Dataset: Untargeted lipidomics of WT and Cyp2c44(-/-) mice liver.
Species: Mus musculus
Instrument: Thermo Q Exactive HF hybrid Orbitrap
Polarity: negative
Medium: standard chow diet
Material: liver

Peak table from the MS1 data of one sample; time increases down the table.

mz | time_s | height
973.9173 | 569 | 1.3e5
985.9190 | 569 | 1.2e5
819.7794 | 569 | 1.2e5
710.4716 | 571 | 5.8e5
634.6099 | 571 | 5.7e5
678.6416 | 571 | 4.5e5
871.8504 | 571 | 4.4e5
748.6081 | 571 | 4.2e5
1369.9173 | 571 | 3.5e5
887.7241 | 571 | 2.3e5
361.9915 | 572 | 4.0e5
1041.2918 | 572 | 3.5e5
1447.7538 | 572 | 3.4e5
362.2421 | 572 | 3.4e5
362.2566 | 572 | 1.7e5
1448.1800 | 573 | 3.6e5
362.0059 | 573 | 2.2e5
736.4868 | 574 | 4.4e5
1435.3678 | 574 | 1.1e5
1048.2992 | 575 | 5.7e5
720.6506 | 575 | 4.1e5
652.6245 | 575 | 2.0e5
300.9609 | 575 | 1.9e5
1526.0091 | 575 | 1.1e5
682.6366 | 576 | 1.2e6
831.8179 | 576 | 1.1e6
684.6083 | 576 | 1.1e6
648.6261 | 576 | 9.3e5
762.6228 | 576 | 6.9e5
845.8346 | 576 | 6.2e5
759.7594 | 576 | 3.9e5
1409.9534 | 576 | 3.4e5
1461.9787 | 576 | 2.4e5
929.8891 | 576 | 2.3e5
915.8762 | 576 | 2.2e5
726.6648 | 576 | 1.8e5
1438.9748 | 576 | 1.7e5
847.8101 | 577 | 6.5e5
787.7908 | 577 | 4.1e5
773.7751 | 577 | 3.9e5
817.8386 | 577 | 3.8e5
799.7918 | 577 | 3.3e5
300.9666 | 577 | 2.6e5
918.8942 | 577 | 2.2e5
635.6341 | 577 | 2.1e5
931.9098 | 577 | 2.1e5
957.9246 | 577 | 1.8e5
987.9335 | 577 | 1.7e5
943.9028 | 577 | 1.6e5
698.6127 | 577 | 1.4e5
1029.9839 | 577 | 1.2e5
815.7870 | 577 | 1.1e5
911.8794 | 577 | 1.1e5
815.8235 | 578 | 5.1e5
899.8805 | 578 | 3.8e5
737.4939 | 578 | 3.6e5
362.4952 | 578 | 3.5e5
1449.7665 | 578 | 3.3e5
362.7461 | 578 | 3.1e5
1450.1958 | 578 | 3.1e5
666.6408 | 578 | 2.8e5
711.4776 | 578 | 2.7e5
917.8882 | 578 | 2.3e5
1371.9327 | 578 | 2.2e5
362.5098 | 578 | 1.8e5
362.7606 | 578 | 1.5e5
1450.2579 | 578 | 1.3e5
913.8969 | 579 | 5.4e5
649.6523 | 579 | 2.0e5
857.8348 | 579 | 1.6e5
901.8988 | 580 | 6.7e5
915.9148 | 580 | 5.9e5
1502.0072 | 580 | 5.4e5
971.9411 | 580 | 3.9e5
677.6819 | 580 | 2.9e5
577.5929 | 580 | 2.6e5
591.6089 | 580 | 1.8e5
927.9135 | 580 | 1.8e5
860.8547 | 580 | 1.7e5
663.6667 | 580 | 1.4e5
873.8667 | 582 | 9.3e5
1437.9842 | 582 | 8.8e5
1463.9982 | 582 | 6.5e5
1411.9684 | 582 | 4.8e5
680.6569 | 582 | 3.5e5
766.5408 | 582 | 2.9e5
691.6979 | 582 | 2.7e5
829.8400 | 582 | 2.6e5
804.5764 | 582 | 2.1e5
763.5131 | 582 | 2.0e5
803.5659 | 582 | 1.5e5
1302.9644 | 582 | 1.5e5
788.5237 | 582 | 1.3e5
1189.3663 | 583 | 1.5e5
722.6680 | 584 | 4.9e5
725.9972 | 584 | 4.1e5
889.8589 | 584 | 3.6e5
887.8837 | 584 | 1.9e5
841.8401 | 584 | 1.7e5
705.7136 | 584 | 1.1e5
363.2500 | 584 | 1.1e5
1399.9673 | 585 | 1.1e6
857.8718 | 585 | 3.5e5
943.9463 | 585 | 2.9e5
1505.0317 | 585 | 2.1e5
941.9302 | 585 | 2.1e5
1373.9503 | 585 | 1.4e5
959.9360 | 585 | 1.3e5
973.9563 | 585 | 1.2e5
762.5093 | 587 | 4.1e5
802.5625 | 587 | 3.0e5
1467.0188 | 587 | 2.6e5
1441.0026 | 587 | 2.4e5
619.6403 | 587 | 2.4e5
790.5410 | 587 | 2.4e5
957.9632 | 587 | 2.2e5
850.5625 | 587 | 2.0e5
1413.9829 | 587 | 1.8e5
955.9453 | 587 | 1.8e5
826.5615 | 587 | 1.7e5
830.5941 | 587 | 1.5e5
764.5225 | 587 | 1.5e5
1013.9899 | 587 | 1.1e5
857.6774 | 587 | 1.1e5
915.9147 | 588 | 3.4e5
633.6560 | 588 | 1.9e5
974.8196 | 588 | 1.2e5
820.7431 | 588 | 1.1e5
739.5114 | 589 | 1.4e5
1428.9993 | 591 | 9.1e5
713.4955 | 591 | 3.2e5
726.5004 | 591 | 2.4e5
947.7362 | 591 | 1.9e5
1165.3661 | 591 | 1.5e5
973.7522 | 591 | 1.1e5
1401.9823 | 592 | 5.2e5
885.9024 | 592 | 4.0e5
700.4875 | 592 | 1.3e5
733.7454 | 593 | 1.1e5
1002.8512 | 595 | 6.6e5
661.6874 | 595 | 2.5e5
405.3018 | 595 | 2.0e5
957.9618 | 595 | 1.9e5
1403.9946 | 596 | 4.2e5
976.8350 | 596 | 4.0e5
701.4951 | 596 | 1.8e5
1121.9222 | 597 | 1.3e5
1095.9068 | 598 | 2.4e5
927.9495 | 598 | 1.5e5
949.7509 | 598 | 1.3e5
1069.8911 | 599 | 2.4e5
990.8512 | 599 | 2.3e5
928.8358 | 601 | 4.1e5
902.8201 | 601 | 2.9e5
954.8508 | 601 | 2.5e5
675.7028 | 601 | 1.4e5
1004.8664 | 602 | 4.6e5
1083.9067 | 602 | 1.2e5
1123.9378 | 604 | 1.8e5
901.7519 | 605 | 1.7e5
1097.9224 | 606 | 3.7e5
956.8665 | 607 | 6.3e5
703.7344 | 607 | 2.3e5
717.7501 | 607 | 1.8e5
904.8356 | 609 | 9.9e5
1111.9383 | 609 | 1.6e5
903.7678 | 611 | 1.8e5
944.8665 | 611 | 1.6e5
918.8514 | 612 | 3.1e5
1486.1681 | 613 | 1.9e5
1125.9544 | 613 | 1.4e5
958.8824 | 614 | 7.9e5
745.7819 | 614 | 2.6e5
759.7973 | 614 | 1.7e5
946.8825 | 617 | 1.6e5
1554.2305 | 619 | 2.1e5
960.8980 | 621 | 3.4e5
787.8289 | 621 | 2.3e5
801.8447 | 621 | 1.5e5
829.8760 | 628 | 1.8e5
843.8917 | 629 | 1.4e5
214.9695 | 632 | 3.2e5
871.9228 | 634 | 1.5e5
885.9389 | 636 | 1.0e5
762.5096 | 652 | 1.1e6
714.5094 | 652 | 1.6e5
802.5622 | 653 | 8.6e5
885.5518 | 653 | 6.6e5
850.5622 | 653 | 5.5e5
826.5623 | 653 | 4.6e5
804.5769 | 654 | 5.0e5
764.5229 | 654 | 3.8e5
788.5248 | 654 | 3.2e5
831.5968 | 654 | 1.7e5
878.5934 | 654 | 1.7e5
829.5805 | 654 | 1.0e5
738.5096 | 656 | 2.8e5
766.5407 | 658 | 6.0e5
852.5741 | 658 | 1.7e5
790.5406 | 659 | 5.5e5
740.5242 | 659 | 1.3e5
763.5130 | 661 | 5.5e5
803.5656 | 661 | 4.2e5
854.5933 | 661 | 2.8e5
828.5763 | 661 | 2.4e5
789.5282 | 661 | 1.7e5
830.5934 | 662 | 3.7e5
767.5442 | 662 | 2.7e5
742.5409 | 663 | 1.8e5
215.0103 | 686 | 5.9e5
201.8026 | 703 | 1.9e5
428.1887 | 703 | 1.0e5
299.1874 | 715 | 1.1e5
283.1922 | 716 | 2.7e5
243.0878 | 716 | 1.1e5
231.9321 | 720 | 5.3e5
245.1035 | 720 | 2.8e5
259.1191 | 720 | 2.8e5
259.0827 | 720 | 1.1e5
273.0986 | 723 | 2.8e5
273.1349 | 724 | 2.6e5
248.9747 | 725 | 1.9e5
306.9203 | 730 | 2.3e5
374.9076 | 730 | 1.8e5
238.9323 | 730 | 1.7e5
442.8950 | 730 | 1.6e5
510.8823 | 730 | 1.4e5
578.8695 | 730 | 1.1e5
526.8562 | 730 | 1.1e5
452.9238 | 732 | 1.2e6
520.9111 | 732 | 8.5e5
332.9230 | 732 | 7.9e5
400.9102 | 732 | 7.6e5
468.8975 | 732 | 7.1e5
536.8852 | 732 | 6.3e5
588.8983 | 732 | 6.2e5
604.8723 | 732 | 5.0e5
264.9349 | 732 | 5.0e5
672.8601 | 732 | 3.9e5
656.8860 | 732 | 3.6e5
740.8481 | 732 | 3.1e5
724.8740 | 732 | 2.7e5
808.8356 | 732 | 2.2e5
484.8717 | 732 | 2.0e5
620.8462 | 732 | 1.8e5
552.8593 | 732 | 1.8e5
792.8616 | 732 | 1.7e5
416.8843 | 732 | 1.6e5
876.8232 | 732 | 1.6e5
688.8340 | 732 | 1.5e5
756.8222 | 732 | 1.5e5
348.8969 | 732 | 1.2e5
824.8098 | 732 | 1.1e5
417.1780 | 733 | 1.4e5
301.1303 | 734 | 1.6e5
391.1989 | 734 | 1.3e5
377.2739 | 734 | 1.2e5
331.1774 | 734 | 1.0e5
345.1566 | 735 | 2.6e5
375.1673 | 735 | 2.5e5
403.1985 | 735 | 2.5e5
329.1618 | 735 | 2.2e5
287.1144 | 735 | 2.2e5
419.1937 | 735 | 2.1e5
886.5555 | 735 | 2.0e5
387.2037 | 735 | 2.0e5
477.2353 | 735 | 1.8e5
317.1615 | 735 | 1.7e5
461.2406 | 735 | 1.7e5
389.1831 | 735 | 1.7e5
375.2036 | 735 | 1.6e5
433.2091 | 735 | 1.5e5
447.2249 | 735 | 1.5e5
475.2194 | 735 | 1.5e5
431.1932 | 735 | 1.5e5
431.2296 | 735 | 1.4e5
242.9440 | 735 | 1.4e5
347.1360 | 735 | 1.4e5
445.2455 | 735 | 1.4e5
401.1828 | 735 | 1.3e5
391.1627 | 735 | 1.3e5
459.2247 | 735 | 1.3e5
447.1882 | 735 | 1.3e5
435.1886 | 735 | 1.3e5
387.1673 | 735 | 1.3e5
505.2667 | 735 | 1.3e5
417.2143 | 735 | 1.3e5
489.2715 | 735 | 1.2e5
333.1567 | 735 | 1.2e5
445.2091 | 735 | 1.2e5
489.2353 | 735 | 1.1e5
415.1987 | 735 | 1.1e5
463.2202 | 735 | 1.1e5
419.2299 | 735 | 1.1e5
533.2615 | 735 | 1.0e5
313.1309 | 735 | 1.0e5
317.1252 | 737 | 3.4e5
834.5309 | 737 | 3.1e5
231.0878 | 737 | 2.9e5
289.1301 | 737 | 2.4e5
331.1410 | 737 | 2.3e5
361.1518 | 737 | 2.2e5
303.1097 | 737 | 1.9e5
810.5308 | 737 | 1.7e5
359.1724 | 737 | 1.6e5
333.1204 | 737 | 1.6e5
315.1462 | 737 | 1.5e5
299.1147 | 737 | 1.4e5
373.1879 | 737 | 1.4e5
283.1195 | 737 | 1.4e5
403.1622 | 737 | 1.3e5
343.1409 | 737 | 1.2e5
275.1506 | 737 | 1.2e5
357.1568 | 737 | 1.2e5
255.0880 | 737 | 1.1e5
329.1254 | 737 | 1.0e5
461.2042 | 737 | 1.0e5
373.1516 | 738 | 1.3e5
275.1142 | 738 | 1.2e5
291.0341 | 754 | 1.5e5
443.1545 | 759 | 1.4e5
501.1965 | 759 | 1.1e5
200.1198 | 789 | 1.2e5
225.0133 | 848 | 2.0e5
